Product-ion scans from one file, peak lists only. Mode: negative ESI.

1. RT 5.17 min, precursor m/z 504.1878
61.988	100
202.079	7
397.202	37
441.192	9

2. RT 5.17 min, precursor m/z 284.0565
202.079	2
284.057	100

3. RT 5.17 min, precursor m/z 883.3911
883.391	100

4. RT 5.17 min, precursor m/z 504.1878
61.988	100
202.079	14
397.202	41
441.192	8

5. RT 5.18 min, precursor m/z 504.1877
366.134	32
367.138	7
368.141	1
397.202	76
398.205	20
399.208	3
438.192	2
441.192	100
442.195	28
443.196	4
504.188	32

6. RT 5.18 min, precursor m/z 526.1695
526.169	100

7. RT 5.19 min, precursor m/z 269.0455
269.046	100

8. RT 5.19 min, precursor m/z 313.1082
313.108	100

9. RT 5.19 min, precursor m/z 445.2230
445.223	100

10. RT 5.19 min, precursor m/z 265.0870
265.087	100

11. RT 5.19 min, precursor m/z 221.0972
221.097	100

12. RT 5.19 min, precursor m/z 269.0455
269.046	100
269.118	50

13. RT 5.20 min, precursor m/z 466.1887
466.188	100

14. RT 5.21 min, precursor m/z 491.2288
202.079	11
491.229	100

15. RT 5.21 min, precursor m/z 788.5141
202.079	17
384.261	42
668.471	16
698.482	100
742.508	88

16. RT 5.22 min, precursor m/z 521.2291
521.229	100

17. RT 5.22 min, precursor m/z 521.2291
202.079	4
295.073	7
351.135	5
363.136	22
364.143	36
391.167	17
408.170	100
409.175	6
477.241	6
521.230	13

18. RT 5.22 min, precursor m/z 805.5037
202.079	8
366.251	6
384.261	26
414.271	5
668.472	15
698.482	89
699.484	10
742.508	37
805.504	100

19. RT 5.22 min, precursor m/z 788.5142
202.079	18
384.261	34
668.471	16
698.482	100
742.508	94

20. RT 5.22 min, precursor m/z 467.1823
467.182	100

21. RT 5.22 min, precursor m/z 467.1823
148.040	9
175.026	35
175.075	12
176.033	40
177.091	11
190.049	10
202.050	8
202.079	10
220.060	63
221.063	40
309.111	22
352.117	100
397.155	10
398.158	37

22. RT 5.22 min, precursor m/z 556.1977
556.198	100

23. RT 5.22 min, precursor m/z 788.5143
384.262	41
698.483	100
742.509	90

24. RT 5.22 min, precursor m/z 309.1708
179.108	43
309.171	100

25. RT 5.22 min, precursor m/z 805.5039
366.251	6
384.261	21
668.472	14
698.482	78
699.485	8
742.508	36
805.504	100

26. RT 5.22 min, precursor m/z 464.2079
464.208	100

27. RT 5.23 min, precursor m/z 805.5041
788.514	100
789.517	41
790.521	13
805.505	89

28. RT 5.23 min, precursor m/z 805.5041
384.261	24
668.472	14
698.482	81
699.485	8
742.508	37
805.504	100

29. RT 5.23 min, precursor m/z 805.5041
370.246	20
698.482	67
742.509	32
805.504	100

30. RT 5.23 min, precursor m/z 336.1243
336.124	100

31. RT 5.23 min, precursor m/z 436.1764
436.177	100

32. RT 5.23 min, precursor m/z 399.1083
399.108	100

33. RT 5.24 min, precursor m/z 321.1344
321.134	100

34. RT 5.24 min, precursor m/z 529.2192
61.988	26
202.079	37
220.061	79
397.153	100
466.223	100

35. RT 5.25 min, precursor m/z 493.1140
493.114	100

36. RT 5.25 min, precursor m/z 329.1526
329.153	100

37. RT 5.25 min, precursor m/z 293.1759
293.176	100

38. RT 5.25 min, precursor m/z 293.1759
71.014	8
192.115	2
202.079	8
203.083	1
220.147	25
221.155	81
222.158	2
235.132	1
236.105	100
237.110	3
293.176	56

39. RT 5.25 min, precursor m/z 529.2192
220.062	82
397.153	100
466.224	94

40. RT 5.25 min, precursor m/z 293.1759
71.014	8
192.116	2
202.079	13
203.082	2
220.147	27
221.155	84
222.159	2
236.105	100
237.110	4
293.176	59

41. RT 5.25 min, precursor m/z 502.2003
502.200	100

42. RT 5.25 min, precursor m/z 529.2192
61.988	25
220.062	78
397.153	96
466.223	100

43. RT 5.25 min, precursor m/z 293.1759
71.014	8
192.116	2
202.079	4
220.147	27
221.155	83
222.158	2
236.106	100
237.111	3
293.176	67

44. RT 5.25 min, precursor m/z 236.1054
236.105	100

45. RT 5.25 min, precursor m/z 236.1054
177.092	3
192.116	9
202.079	3
218.095	3
236.106	100

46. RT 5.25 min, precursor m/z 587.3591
587.359	100

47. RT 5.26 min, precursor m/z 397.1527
397.153	100

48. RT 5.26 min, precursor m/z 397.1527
108.022	2
160.041	6
175.028	14
175.077	3
176.036	12
177.093	11
189.044	5
190.052	17
202.052	15
219.055	3
220.042	2
220.063	100
221.069	3
397.157	10

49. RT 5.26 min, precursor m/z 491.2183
491.219	100

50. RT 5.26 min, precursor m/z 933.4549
933.455	100

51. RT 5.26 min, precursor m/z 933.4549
160.041	3
175.028	8
175.077	3
176.036	9
177.093	16
189.044	4
190.051	12
202.052	10
219.054	2
220.062	100
221.066	4
397.154	67
398.157	4
466.225	17

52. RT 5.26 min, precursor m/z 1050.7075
202.079	4
235.182	3
270.219	4
297.218	5
366.251	9
384.262	41
396.262	3
414.272	4
682.487	9
712.498	81
713.500	7
756.524	100
757.526	9
1050.710	4

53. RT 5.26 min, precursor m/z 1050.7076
1050.707	100

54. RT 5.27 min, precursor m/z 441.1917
202.079	16
441.191	100

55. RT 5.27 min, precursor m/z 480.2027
480.203	100

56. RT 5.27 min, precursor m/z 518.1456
518.146	100

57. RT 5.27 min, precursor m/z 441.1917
441.192	100

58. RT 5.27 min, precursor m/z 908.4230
908.423	100

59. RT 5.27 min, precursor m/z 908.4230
117.020	5
202.079	3
220.062	3
223.113	2
239.144	2
282.163	6
297.186	6
314.153	1
341.176	5
353.213	5
397.152	1
441.192	100
442.195	7

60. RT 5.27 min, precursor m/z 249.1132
249.113	100

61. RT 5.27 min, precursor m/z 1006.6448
1006.645	100

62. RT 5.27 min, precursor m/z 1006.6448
205.123	44
235.182	3
249.113	100
270.219	3
297.218	3
366.250	6
384.261	27
414.272	5
682.487	13
712.498	85
713.500	7
756.524	88
757.526	8
1006.644	34

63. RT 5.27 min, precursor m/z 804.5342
202.079	9
384.262	2
385.265	3
398.277	8
399.280	9
696.503	7
697.506	58
698.509	3
713.504	2
714.503	12
740.531	2
741.532	27
758.530	13
804.528	100

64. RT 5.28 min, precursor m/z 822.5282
202.079	5
384.261	6
385.264	10
386.267	7
685.496	8
713.501	12
714.504	17
715.506	57
759.533	28
822.529	100

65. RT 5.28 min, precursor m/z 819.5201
91.059	5
202.079	5
270.218	1
297.219	3
366.251	4
384.261	23
396.262	2
414.272	2
682.488	7
712.498	58
713.497	3
756.524	33
757.527	2
819.520	100

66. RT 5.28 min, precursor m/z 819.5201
91.059	5
235.182	2
270.219	3
297.219	3
327.240	2
366.251	5
384.262	23
414.272	4
682.488	11
712.498	70
713.500	6
756.524	33
757.526	3
819.521	100

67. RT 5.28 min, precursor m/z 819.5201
91.059	5
202.079	11
203.081	2
297.218	3
366.251	4
384.262	27
396.260	2
414.272	4
682.488	9
712.499	79
713.500	6
756.525	34
757.527	3
819.520	100

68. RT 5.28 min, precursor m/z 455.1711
455.171	100

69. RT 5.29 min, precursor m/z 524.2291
524.229	100

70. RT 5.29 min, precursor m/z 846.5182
88.988	100
94.059	4
202.079	6
384.261	11
682.485	4
712.498	32
713.499	4
756.524	29
757.526	3
846.519	86

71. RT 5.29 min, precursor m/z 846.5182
88.988	100
94.059	5
202.079	4
384.261	10
682.486	5
712.497	31
713.500	4
756.524	28
846.519	93

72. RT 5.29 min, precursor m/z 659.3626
659.362	100

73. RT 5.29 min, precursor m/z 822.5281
202.079	8
384.261	7
385.264	11
386.266	8
685.496	8
713.501	12
714.504	19
715.507	60
758.530	5
759.533	29
822.529	100

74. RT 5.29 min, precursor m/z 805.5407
96.960	53
202.079	29
384.261	30
385.264	26
386.267	21
685.495	17
712.498	28
713.501	21
714.504	34
715.506	100
756.525	16
758.530	20
759.532	100

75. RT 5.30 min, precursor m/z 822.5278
202.079	7
384.262	7
385.265	11
386.267	9
685.497	9
713.502	13
714.505	19
715.507	62
758.531	6
759.533	33
822.529	100

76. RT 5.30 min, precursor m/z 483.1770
61.988	65
351.111	63
420.182	100

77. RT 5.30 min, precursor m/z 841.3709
841.371	100

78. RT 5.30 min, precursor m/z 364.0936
364.094	100

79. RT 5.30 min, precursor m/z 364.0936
61.988	100
202.079	9
301.098	19

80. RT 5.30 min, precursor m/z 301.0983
301.098	100

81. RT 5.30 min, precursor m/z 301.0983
286.075	46
301.098	100

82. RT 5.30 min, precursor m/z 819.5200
91.059	5
202.079	4
235.181	2
270.219	2
297.218	3
366.251	6
384.261	25
414.271	5
682.487	12
712.498	81
713.500	7
756.524	37
757.526	4
819.520	100

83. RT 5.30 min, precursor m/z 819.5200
91.059	5
202.079	6
235.182	2
270.219	2
297.218	3
366.251	4
384.261	21
414.272	4
682.489	10
712.498	69
713.500	7
756.524	31
757.522	3
819.520	100

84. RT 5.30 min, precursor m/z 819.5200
384.261	19
682.488	11
712.498	62
756.524	26
819.522	100

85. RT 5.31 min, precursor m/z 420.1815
420.181	100

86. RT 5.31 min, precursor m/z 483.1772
61.988	100
175.027	100
176.035	36
202.079	39
351.111	62
420.181	25

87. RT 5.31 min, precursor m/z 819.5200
130.062	6
202.079	20
235.182	8
252.208	8
270.219	13
309.230	5
327.240	4
366.251	5
384.261	11
414.272	7
682.488	16
712.498	100
713.501	8
756.523	10

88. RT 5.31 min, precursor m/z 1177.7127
1177.713	100

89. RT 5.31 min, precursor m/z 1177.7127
130.062	9
175.028	64
176.035	25
235.182	17
252.208	17
270.219	22
309.230	8
351.111	13
384.262	12
420.182	11
682.488	17
712.499	100
713.501	10
756.524	9

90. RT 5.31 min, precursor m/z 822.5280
202.079	6
384.261	6
385.264	10
386.267	8
685.495	9
713.500	14
714.503	19
715.506	62
758.528	6
759.532	32
822.528	100

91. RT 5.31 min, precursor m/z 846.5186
91.058	5
756.524	57
757.527	24
758.530	6
792.501	24
793.504	10
794.500	9
795.502	3
802.530	79
803.533	36
804.536	10
819.520	100
820.523	44
821.525	13
